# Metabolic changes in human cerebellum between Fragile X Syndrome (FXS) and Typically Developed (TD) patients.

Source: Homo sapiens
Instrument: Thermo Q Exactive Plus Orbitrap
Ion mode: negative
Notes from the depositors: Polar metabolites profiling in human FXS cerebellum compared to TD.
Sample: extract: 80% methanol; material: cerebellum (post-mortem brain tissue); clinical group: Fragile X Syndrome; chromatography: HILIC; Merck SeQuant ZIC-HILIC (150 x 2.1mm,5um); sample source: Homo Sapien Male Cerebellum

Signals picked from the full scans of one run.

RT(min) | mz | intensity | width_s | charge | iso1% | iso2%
14.48 | 220.101 | 2.0e4 | 12 | - | - | -
14.51 | 115.039 | 1.7e5 | 93 | - | - | -
14.51 | 140.045 | 2.4e4 | 13 | - | - | -
14.51 | 239.105 | 2.0e4 | 4 | - | - | -
14.53 | 116.932 | 2.6e4 | 9 | - | - | -
14.55 | 129.055 | 1.7e5 | 64 | - | - | -
14.55 | 135.894 | 2.1e4 | 19 | - | - | -
14.55 | 122.032 | 2.0e4 | 25 | - | - | -
14.58 | 136.050 | 1.3e5 | 7 | - | - | -
14.58 | 131.035 | 1.1e5 | 7 | - | - | -
14.58 | 150.066 | 7.6e4 | 23 | - | - | -
14.58 | 172.062 | 5.9e4 | 9 | - | - | -
14.58 | 160.051 | 5.5e4 | 16 | - | - | -
14.58 | 177.077 | 4.7e4 | 10 | - | - | -
14.58 | 216.089 | 4.6e4 | 9 | - | - | -
14.58 | 184.062 | 4.2e4 | 10 | - | - | -
14.58 | 116.024 | 4.2e4 | 6 | - | - | -
14.58 | 210.078 | 3.6e4 | 12 | - | - | -
14.58 | 214.073 | 3.3e4 | 7 | - | - | -
14.58 | 179.057 | 2.7e4 | 9 | - | - | -
14.58 | 150.030 | 2.6e4 | 9 | - | - | -
14.58 | 188.057 | 2.6e4 | 9 | - | - | -
14.58 | 166.061 | 2.6e4 | 10 | - | - | -
14.58 | 191.093 | 2.4e4 | 6 | - | - | -
14.58 | 116.923 | 2.4e4 | 6 | - | - | -
14.58 | 212.094 | 2.3e4 | 12 | - | - | -
14.58 | 120.019 | 2.3e4 | 6 | - | - | -
14.60 | 145.051 | 1.8e5 | 10 | - | - | -
14.60 | 146.035 | 3.2e4 | 7 | - | - | -
14.60 | 155.070 | 2.6e4 | 137 | - | - | -
14.60 | 213.089 | 2.5e4 | 9 | - | - | -
14.60 | 134.071 | 2.4e4 | 6 | - | - | -
14.60 | 111.044 | 2.4e4 | 29 | - | - | -
14.60 | 138.030 | 2.2e4 | 10 | - | - | -
14.60 | 156.066 | 2.0e4 | 17 | - | - | -
14.63 | 206.163 | 2.4e4 | 28 | - | - | -
14.63 | 74.989 | 2.3e4 | 9 | - | - | -
14.63 | 138.019 | 2.2e4 | 15 | - | - | -
14.63 | 125.060 | 2.0e4 | 15 | - | - | -
14.65 | 199.097 | 2.6e4 | 54 | - | - | -
14.65 | 137.939 | 2.3e4 | 13 | - | - | -
14.67 | 92.928 | 1.9e5 | 73 | - | - | -
14.67 | 72.008 | 2.7e4 | 33 | - | - | -
14.70 | 101.060 | 1.4e5 | 23 | - | - | -
14.70 | 116.930 | 7.1e4 | 7 | - | - | -
14.70 | 174.915 | 3.3e4 | 12 | - | - | -
14.70 | 112.050 | 2.4e4 | 52 | - | - | -
14.70 | 85.998 | 2.1e4 | 29 | - | - | -
14.72 | 114.933 | 2.0e5 | 20 | - | - | -
14.72 | 91.029 | 1.4e5 | 13 | - | - | -
14.72 | 182.931 | 3.2e4 | 55 | - | - | -
14.72 | 169.086 | 3.0e4 | 41 | - | - | -
14.72 | 192.911 | 2.8e4 | 16 | - | - | -
14.72 | 199.073 | 2.5e4 | 9 | - | - | -
14.72 | 184.967 | 2.4e4 | 12 | - | - | -
14.72 | 110.043 | 2.4e4 | 7 | - | - | -
14.77 | 101.034 | 3.2e4 | 70 | - | - | -
14.77 | 122.032 | 2.3e4 | 10 | - | - | -
14.77 | 110.999 | 2.0e4 | 15 | - | - | -
14.80 | 131.035 | 1.2e5 | 10 | - | - | -
14.80 | 199.097 | 2.6e4 | 60 | - | - | -
14.80 | 138.019 | 2.4e4 | 10 | - | - | -
14.80 | 98.035 | 2.3e4 | 7 | - | - | -
14.80 | 137.046 | 2.1e4 | 9 | - | - | -
14.82 | 210.078 | 4.5e4 | 16 | - | - | -
14.82 | 135.030 | 3.9e4 | 16 | - | - | -
14.82 | 177.041 | 2.2e4 | 10 | - | - | -
14.87 | 192.853 | 1.9e4 | 9 | - | - | -
14.89 | 146.071 | 4.7e4 | 12 | - | - | -
14.89 | 116.070 | 2.5e4 | 20 | - | - | -
14.89 | 111.044 | 2.4e4 | 23 | - | - | -
14.89 | 239.105 | 2.0e4 | 10 | - | - | -
14.92 | 120.056 | 2.0e5 | 15 | - | - | -
14.92 | 157.051 | 1.8e5 | 6 | - | - | -
14.92 | 171.067 | 1.8e5 | 17 | - | - | -
14.92 | 175.062 | 1.8e5 | 7 | - | - | -
14.92 | 133.051 | 1.7e5 | 6 | - | - | -
14.92 | 159.067 | 1.6e5 | 17 | - | - | -
14.92 | 186.078 | 1.6e5 | 17 | - | - | -
14.92 | 130.040 | 1.5e5 | 17 | - | - | -
14.92 | 121.051 | 1.5e5 | 19 | - | - | -
14.92 | 189.078 | 1.5e5 | 6 | - | - | -
14.92 | 118.040 | 1.5e5 | 7 | - | - | -
14.92 | 107.024 | 1.4e5 | 19 | - | - | -
14.92 | 105.045 | 1.3e5 | 7 | - | - | -
14.92 | 187.062 | 1.3e5 | 6 | - | - | -
14.92 | 90.008 | 1.2e5 | 17 | - | - | -
14.92 | 162.066 | 1.2e5 | 19 | - | - | -
14.92 | 147.067 | 1.2e5 | 17 | - | - | -
14.92 | 124.050 | 1.2e5 | 16 | - | - | -
14.92 | 160.051 | 1.1e5 | 12 | - | - | -
14.92 | 172.062 | 9.8e4 | 6 | - | - | -
14.92 | 202.073 | 9.8e4 | 7 | - | - | -
14.92 | 93.008 | 9.7e4 | 6 | - | - | -
14.92 | 177.077 | 9.0e4 | 7 | - | - | -
14.92 | 149.046 | 8.8e4 | 19 | - | - | -
14.92 | 198.078 | 8.7e4 | 6 | - | - | -
14.92 | 173.046 | 8.5e4 | 13 | - | - | -
14.92 | 119.024 | 8.0e4 | 17 | - | - | -
14.92 | 133.040 | 7.8e4 | 6 | - | - | -
